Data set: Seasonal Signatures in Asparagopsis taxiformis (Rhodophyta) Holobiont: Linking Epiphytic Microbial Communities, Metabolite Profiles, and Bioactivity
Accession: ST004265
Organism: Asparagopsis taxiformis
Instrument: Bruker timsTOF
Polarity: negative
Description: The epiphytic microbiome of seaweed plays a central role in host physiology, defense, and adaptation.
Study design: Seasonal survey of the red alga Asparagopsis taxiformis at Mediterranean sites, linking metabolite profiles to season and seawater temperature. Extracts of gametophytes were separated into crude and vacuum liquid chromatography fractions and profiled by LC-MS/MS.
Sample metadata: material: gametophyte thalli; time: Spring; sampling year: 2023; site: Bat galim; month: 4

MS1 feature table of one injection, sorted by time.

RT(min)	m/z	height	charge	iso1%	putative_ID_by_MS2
5.54	490.597	1.4e5	1	6
5.54	496.591	1.4e5	1	5
5.54	488.599	3.0e4	-	-
5.54	412.668	1.6e4	-	-
5.54	410.671	1.1e4	-	-
5.54	414.666	1.0e4	-	-
5.58	356.719	4.0e3	-	-
5.67	400.668	2.5e4	-	-
5.67	398.670	1.7e4	-	-
5.67	402.666	1.5e4	-	-
5.67	418.679	5.3e3	-	-
5.67	396.673	4.5e3	-	-
5.69	404.665	4.7e3	-	-
5.69	172.843	4.0e3	-	-
5.69	540.681	3.7e3	-	-
5.75	540.581	1.2e5	1	6
5.75	538.583	8.3e4	1	6
5.75	536.585	2.2e4	-	-
5.75	544.578	1.9e4	-	-
5.75	674.635	7.0e3	-	-
5.75	394.852	5.3e3	-	-
5.75	458.657	4.7e3	-	-
5.75	460.655	4.3e3	-	-
5.75	526.632	3.1e3	-	-
5.77	676.633	1.3e4	1	18
5.77	680.629	6.7e3	-	-
5.77	524.634	3.9e3	-	-
5.79	545.725	7.8e3	-	-
5.79	543.727	4.9e3	-	-
5.79	547.723	4.7e3	-	-
5.81	624.650	4.6e3	-	-
5.81	626.648	4.1e3	-	-
5.85	126.905	2.3e5	-	-
5.85	448.654	1.7e4	-	-
5.85	446.656	1.7e4	-	-
5.85	444.658	5.6e3	-	-
5.88	471.652	3.0e3	-	-
6.04	360.755	7.3e3	-	-
6.04	362.753	6.7e3	-	-
6.05	195.140	5.9e3	-	-
6.07	171.139	6.1e3	-	-
6.07	350.871	4.1e3	-	-
6.07	144.976	3.7e3	-	-
6.09	756.541	6.1e3	-	-
6.09	754.544	4.8e3	-	-
6.09	758.538	3.8e3	-	-
6.09	456.836	2.9e3	-	-
6.11	100.986	4.5e3	-	-
6.12	209.155	4.5e3	-	-
6.17	206.951	1.2e4	-	-
6.19	312.915	6.7e3	-	-
6.21	460.672	5.0e3	-	-
6.21	458.674	4.3e3	-	-
6.23	698.535	9.6e3	-	-
6.23	696.538	7.0e3	-	-
6.23	700.534	6.9e3	-	-
6.23	206.156	5.5e3	-	-
6.23	462.670	3.8e3	-	-
6.23	458.774	3.7e3	-	-
6.23	456.776	3.2e3	-	-
6.23	694.540	3.1e3	-	-
6.24	313.158	8.3e3	-	-
6.26	328.905	4.9e3	-	-
6.29	235.122	3.0e4	1	14
6.29	221.155	1.8e4	1	13
6.29	292.193	1.1e4	-	-	C17H26NO3-
6.29	326.907	1.1e4	-	-
6.29	153.129	9.4e3	-	-
6.29	440.862	6.9e3	-	-
6.29	197.119	5.7e3	-	-
6.29	324.909	5.5e3	-	-
6.29	352.214	3.1e3	-	-
6.29	179.108	3.1e3	-	-
6.31	259.192	1.7e4	1	19
6.33	294.905	1.4e4	-	-
6.36	188.940	2.9e4	-	-
6.36	223.029	4.7e3	-	-
6.40	334.897	1.6e4	-	-
6.40	416.843	3.9e3	-	-
6.41	632.588	3.3e3	-	-
6.43	400.869	1.3e4	-	-
6.43	630.589	3.9e3	-	-
6.47	223.135	4.7e3	-	-
6.48	674.521	7.1e3	-	-
6.48	672.522	6.0e3	-	-
6.48	676.518	5.4e3	-	-
6.50	277.185	1.2e4	1	16
6.50	457.948	4.0e3	-	-
6.50	162.961	3.6e3	-	-
6.54	122.968	1.0e4	-	-
6.55	506.834	4.4e3	-	-
6.57	204.914	4.3e3	-	-
6.62	465.093	3.3e3	-	-
6.64	445.187	4.0e4	1	30
6.64	771.340	1.3e4	1	47
6.64	265.109	1.2e4	1	17
6.64	145.051	6.8e3	-	-
6.64	425.159	6.5e3	-	-
6.64	371.073	3.7e3	-	-
6.64	115.040	3.3e3	-	-
6.67	265.149	2.2e4	-	-
6.67	456.695	1.4e4	-	-
6.67	454.697	8.6e3	-	-
6.67	458.692	8.1e3	-	-
6.67	328.923	6.8e3	-	-
6.67	297.154	6.4e3	1	24
6.67	385.167	4.7e3	-	-
6.67	326.925	3.4e3	-	-
6.69	238.754	5.9e3	-	-
6.71	240.752	6.0e3	-	-
6.71	467.091	3.6e3	-	-
6.74	291.200	9.3e3	1	18
6.80	244.907	3.7e3	-	-
6.80	512.685	3.2e3	-	-
6.81	228.933	1.7e4	-	-
6.81	310.879	3.8e3	-	-
6.83	211.134	7.3e3	-	-
6.83	258.844	6.5e3	-	-
6.83	260.842	3.5e3	-	-
6.83	256.846	3.3e3	-	-
6.87	594.965	4.1e3	-	-
6.87	526.736	3.2e3	-	-
6.90	311.169	3.7e4	1	20
6.90	286.839	3.9e3	-	-
6.92	270.844	4.5e3	-	-
6.92	634.623	4.0e3	-	-
6.92	636.621	3.7e3	-	-
6.94	601.788	2.4e4	1	16
6.94	599.790	1.5e4	-	-
6.94	309.175	1.5e4	-	-
6.94	605.783	5.5e3	1	36
6.94	597.791	3.9e3	-	-
6.98	385.178	3.6e3	-	-
7.00	305.217	7.0e3	-	-
7.00	140.979	3.7e3	-	-
7.02	274.182	4.2e3	-	-
7.02	387.866	4.0e3	-	-
7.05	199.171	2.2e4	1	15
7.07	353.201	7.9e3	-	-
7.09	297.244	4.8e3	-	-
7.15	325.185	3.9e4	1	20
7.15	397.228	4.2e3	-	-
7.16	287.224	1.1e4	-	-
7.16	628.647	6.9e3	-	-
7.16	624.651	3.8e3	-	-
7.16	532.707	3.3e3	-	-
7.18	293.180	2.0e4	1	18
7.18	626.649	7.9e3	-	-
7.18	618.492	4.9e3	-	-
7.18	380.746	4.6e3	-	-
7.18	378.748	4.6e3	-	-
7.18	616.494	4.0e3	-	-
7.18	630.644	3.8e3	-	-
7.18	620.490	3.3e3	-	-
7.22	670.598	4.6e3	-	-
7.22	575.732	3.0e3	-	-
7.24	672.597	5.7e3	-	-
7.24	594.609	3.1e3	-	-
7.24	674.595	3.0e3	-	-
7.26	343.192	4.3e3	-	-
7.28	716.546	1.9e4	1	13
7.28	714.549	1.5e4	1	14
7.28	712.551	6.8e3	-	-
7.28	720.543	5.9e3	-	-
7.28	620.607	4.9e3	-	-
7.28	622.605	3.8e3	-	-
7.28	796.471	3.1e3	-	-
7.30	295.229	5.5e3	1	31
7.30	214.835	4.7e3	-	-
7.37	172.843	5.8e3	-	-
7.37	170.845	3.1e3	-	-
7.39	339.201	2.6e4	1	25
7.44	653.303	8.1e3	1	42
7.44	225.187	6.0e3	-	-
7.44	454.679	3.2e3	-	-
7.48	337.207	1.1e4	-	-
7.55	213.187	6.5e3	-	-
7.61	473.284	1.0e4	1	35
7.61	381.233	6.0e3	-	-
7.65	297.244	7.3e3	1	21
7.68	425.259	3.9e3	-	-
7.72	321.211	4.4e3	-	-
7.74	117.929	3.5e3	-	-
7.77	116.929	2.6e4	-	-
7.79	299.203	3.1e4	1	21
7.79	618.610	4.9e3	-	-
7.79	616.611	4.8e3	-	-
7.84	447.139	3.1e3	-	-
7.88	233.155	1.0e4	-	-
7.90	239.202	9.7e3	1	22
7.93	592.667	3.4e3	-	-
7.97	255.234	4.1e4	1	16
7.99	301.218	9.7e3	-	-
8.03	227.202	1.2e5	1	16
8.03	638.515	6.2e3	-	-
8.03	636.517	5.1e3	-	-
8.03	640.513	4.3e3	-	-
8.12	250.145	4.1e3	-	-
8.12	277.218	4.0e3	-	-
8.17	246.899	3.5e3	-	-
8.21	666.061	5.5e3	1	51
8.28	205.160	1.9e5	1	15
8.36	253.218	1.5e5	1	18
8.46	303.234	2.3e4	1	19
8.46	281.250	1.1e4	1	20
8.52	241.218	1.1e5	1	18
8.52	539.252	3.5e3	1	31
8.56	353.307	2.0e4	1	22
8.58	250.754	3.1e3	-	-
8.62	429.248	5.9e3	-	-
8.66	301.218	1.2e4	1	24
8.68	484.307	1.0e4	1	24
8.70	465.306	7.7e3	-	-
8.72	279.234	2.3e4	1	22
8.74	469.240	3.2e3	-	-
8.76	306.200	9.2e3	-	-
8.78	352.323	2.3e4	1	29
8.78	412.344	9.8e3	1	26
8.78	334.312	5.6e3	-	-
8.78	307.196	3.3e3	-	-
8.81	267.234	3.0e4	1	19
8.81	351.291	8.9e3	1	30
8.81	534.304	6.5e3	-	-
8.83	341.271	3.5e3	-	-
8.85	350.307	6.9e3	1	31
8.85	428.339	3.7e3	-	-
8.88	305.250	4.6e3	-	-
8.88	467.232	4.4e3	-	-
8.90	465.225	3.3e3	1	35
8.96	645.222	5.7e3	1	31
8.96	242.177	3.3e3	-	-
8.99	255.234	1.6e6	1	16	C16H31O2-
8.99	585.530	1.6e4	1	45
8.99	295.226	8.3e3	-	-
8.99	323.221	7.2e3	-	-
8.99	337.237	4.7e3	-	-
8.99	313.192	4.2e3	-	-
8.99	373.203	3.7e3	-	-
9.07	355.323	2.6e4	1	27
9.07	682.334	3.0e3	-	-
9.09	672.294	6.8e3	1	31
9.12	690.285	6.2e4	1	32
9.12	303.234	2.8e4	1	22
9.12	284.260	2.4e4	1	21
9.12	444.178	1.1e4	1	26
9.12	658.279	1.1e4	1	34
9.15	666.240	3.0e3	-	-
9.18	407.266	9.7e4	1	31
9.18	591.464	5.7e3	-	-
9.18	423.028	5.1e3	-	-
9.18	321.241	2.9e3	-	-
9.21	281.249	3.8e5	1	21
9.21	676.273	2.1e4	1	33
9.21	444.245	1.4e4	-	-
9.21	611.544	5.0e3	1	50
9.23	467.287	2.3e4	1	37
9.23	295.265	1.5e4	1	20
9.23	446.242	6.3e3	-	-
9.23	605.480	4.6e3	1	36
9.23	465.338	3.6e3	1	33
9.26	447.135	6.7e3	-	-
9.29	695.313	1.3e5	1	36
9.29	681.298	6.7e4	1	35
9.29	671.268	9.5e3	-	-
9.29	697.296	8.6e3	-	-
9.29	499.365	5.3e3	-	-
9.32	140.938	6.7e3	-	-
9.34	445.240	2.1e4	-	-
9.34	640.304	9.2e3	1	29
9.34	476.277	7.4e3	-	-
9.34	138.940	6.9e3	-	-
9.34	496.283	6.5e3	1	28
9.34	556.302	3.5e3	1	32
9.34	124.925	3.2e3	-	-
9.37	686.310	1.9e5	1	31
9.37	700.325	1.0e5	1	31
9.37	680.319	1.6e4	-	-
9.37	668.319	4.9e3	-	-
9.37	469.288	3.2e3	-	-
9.39	443.243	4.5e4	-	-
9.39	516.289	1.5e4	1	30
9.39	666.304	1.0e4	1	34
9.39	678.278	4.2e3	-	-
9.42	305.004	3.5e3	-	-
9.42	391.022	3.2e3	-	-
9.42	455.272	3.0e3	-	-
9.46	269.249	1.2e5	1	17
9.49	453.272	2.7e4	1	32
9.49	307.265	4.6e3	-	-
9.51	479.375	3.6e4	1	30
9.51	465.360	1.0e4	-	-
9.60	242.177	1.6e5	1	13	C13H24NO3-
9.60	765.484	8.2e3	-	-
9.60	696.616	4.2e3	1	46
9.63	658.279	3.7e4	1	28
9.63	672.294	1.8e4	1	28
9.63	715.459	6.4e3	1	50
9.63	652.288	3.4e3	-	-
9.65	270.208	3.4e3	-	-
9.68	157.124	8.1e4	1	11
9.68	395.317	6.9e3	-	-
9.68	720.295	5.7e3	1	33
9.68	328.286	3.4e3	-	-
9.73	295.265	1.2e5	1	22
9.80	369.302	1.9e4	1	25
9.89	339.328	2.7e5	1	25
9.89	473.283	7.7e3	-	-
9.89	669.623	5.6e3	1	47
9.92	658.279	7.7e4	1	27
9.92	672.294	3.1e4	1	32
9.92	488.258	6.7e3	-	-
9.92	556.059	5.8e3	-	-
9.92	612.273	5.6e3	-	-
9.92	479.375	5.3e3	1	31
9.92	448.245	3.2e3	-	-
9.92	648.250	2.9e3	-	-
9.95	283.265	8.6e5	1	19
9.95	613.561	1.7e4	1	46
9.95	405.038	9.2e3	-	-
9.98	686.310	6.5e5	1	29
9.98	700.325	2.4e5	1	32
9.98	312.292	4.5e4	1	20
9.98	516.289	4.1e4	1	29
9.98	640.304	3.3e4	1	28
9.98	676.280	2.4e4	1	31
9.98	476.277	1.7e4	1	31
9.98	496.283	1.6e4	1	32
9.98	391.022	1.5e4	-	-
9.98	556.302	1.2e4	1	34
9.98	666.304	9.9e3	1	30
9.98	680.319	9.4e3	1	33
9.98	332.297	8.8e3	1	23
9.98	305.004	5.8e3	-	-
9.98	536.296	5.7e3	1	27
9.98	345.016	5.1e3	-	-
9.98	649.387	4.2e3	-	-
10.01	365.343	5.4e4	1	28
10.04	383.353	8.2e3	-	-
10.04	516.371	6.3e3	1	35
10.07	309.281	1.1e4	1	23
10.07	134.895	3.1e3	-	-
10.10	441.264	5.1e3	1	38
10.10	441.375	3.8e3	-	-
10.10	536.158	3.1e3	-	-
10.13	445.370	2.5e5	1	30
10.13	626.272	3.4e3	-	-
10.13	239.061	2.9e3	-	-
10.23	456.274	3.4e3	-	-
10.26	720.296	1.1e4	1	29
10.26	451.294	9.7e3	1	30
10.26	328.287	6.6e3	-	-
10.26	734.311	3.0e3	-	-
10.29	405.287	5.7e3	1	39
10.32	311.297	8.9e3	-	-
10.34	375.294	8.5e4	1	28
10.34	977.643	4.8e3	1	62
10.34	270.208	4.1e3	-	-
10.37	459.328	1.6e4	1	41
10.37	963.628	4.3e3	1	62
10.40	389.310	1.4e5	1	28
10.40	465.339	3.0e3	-	-
10.43	367.359	1.2e4	1	24
10.43	331.288	6.2e3	-	-
10.49	297.281	2.1e4	-	-
10.49	832.325	4.8e3	1	48
10.52	686.310	2.4e5	1	29
10.52	700.326	9.4e4	1	32
10.52	676.279	1.8e4	1	32
10.52	516.289	1.2e4	-	-
10.52	391.022	6.0e3	-	-
10.52	476.277	5.8e3	1	31
10.52	496.283	4.6e3	-	-
10.52	332.297	4.3e3	-	-
10.55	519.392	2.8e5	-	-
10.55	365.343	1.6e4	1	29
10.58	365.266	3.5e3	-	-
10.61	329.289	1.1e5	1	26
10.61	668.320	2.5e4	1	33
10.61	682.335	1.0e4	1	32
10.61	818.310	4.7e3	1	41
10.61	551.158	3.5e3	-	-
10.61	662.329	3.0e3	-	-
10.64	293.177	6.9e3	-	-
10.64	743.412	4.2e3	1	45
10.64	126.922	3.1e3	-	-
10.68	328.287	5.6e3	-	-
10.71	112.986	2.7e4	-	-
10.71	459.328	7.8e3	-	-
10.71	734.311	4.8e3	-	-
10.74	326.271	3.2e4	1	21
10.74	282.281	9.1e3	-	-
10.74	736.291	8.7e3	1	33
10.74	726.262	8.0e3	-	-
10.74	409.312	6.8e3	-	-
10.74	344.281	6.3e3	1	34
10.74	695.430	6.0e3	-	-
10.74	823.558	5.8e3	1	66
10.74	837.575	5.5e3	1	50
10.74	728.259	3.3e3	-	-
10.74	708.252	3.0e3	-	-
